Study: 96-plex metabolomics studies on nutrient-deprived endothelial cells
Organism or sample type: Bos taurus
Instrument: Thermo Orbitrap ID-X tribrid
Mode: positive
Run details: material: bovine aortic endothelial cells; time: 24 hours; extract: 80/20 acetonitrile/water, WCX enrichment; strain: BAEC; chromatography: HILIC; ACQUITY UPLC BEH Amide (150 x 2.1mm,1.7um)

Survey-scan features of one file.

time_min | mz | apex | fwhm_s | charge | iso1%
7.44 | 246.253 | 1.3e5 | 9 | 1 | 21
7.45 | 211.235 | 9.7e5 | 6 | - | -
7.45 | 212.244 | 4.3e5 | 9 | - | -
7.45 | 210.229 | 2.3e5 | 13 | - | -
7.45 | 209.222 | 2.2e5 | 14 | - | -
7.45 | 214.178 | 1.1e5 | 9 | - | -
7.47 | 239.295 | 2.4e5 | 8 | - | -
7.47 | 237.224 | 1.9e5 | 19 | - | -
7.47 | 242.270 | 1.3e5 | 17 | - | -
7.47 | 246.256 | 2.2e5 | 14 | - | -
7.48 | 215.260 | 5.6e5 | 11 | - | -
7.48 | 214.254 | 3.5e5 | 9 | - | -
7.48 | 208.216 | 3.5e5 | 13 | - | -
7.48 | 210.241 | 3.1e5 | 13 | - | -
7.48 | 207.210 | 2.6e5 | 11 | - | -
7.48 | 207.213 | 2.6e5 | 11 | - | -
7.48 | 210.231 | 2.2e5 | 6 | - | -
7.48 | 207.225 | 1.8e5 | 20 | - | -
7.48 | 217.275 | 1.3e5 | 8 | - | -
7.48 | 215.265 | 1.2e5 | 13 | - | -
7.49 | 234.305 | 4.4e5 | 9 | - | -
7.49 | 243.189 | 2.1e5 | 11 | - | -
7.49 | 237.285 | 1.9e5 | 11 | - | -
7.49 | 241.264 | 1.3e5 | 31 | - | -
7.50 | 211.235 | 7.4e5 | 8 | - | -
7.50 | 217.237 | 7.3e5 | 28 | - | -
7.50 | 216.233 | 5.2e5 | 8 | 1 | 17
7.50 | 211.250 | 3.2e5 | 6 | - | -
7.50 | 216.269 | 1.1e5 | 14 | - | -
7.52 | 239.296 | 2.2e5 | 6 | - | -
7.52 | 235.309 | 1.4e5 | 6 | - | -
7.52 | 248.295 | 3.2e5 | 6 | - | -
7.53 | 207.219 | 1.1e6 | 11 | - | -
7.53 | 213.250 | 4.1e5 | 5 | - | -
7.53 | 207.228 | 3.7e5 | 23 | - | -
7.55 | 243.265 | 2.2e5 | 6 | - | -
7.55 | 238.278 | 1.8e5 | 25 | - | -
7.55 | 240.258 | 1.4e5 | 8 | - | -
7.55 | 242.249 | 1.7e5 | 8 | - | -
7.56 | 215.227 | 3.5e5 | 25 | - | -
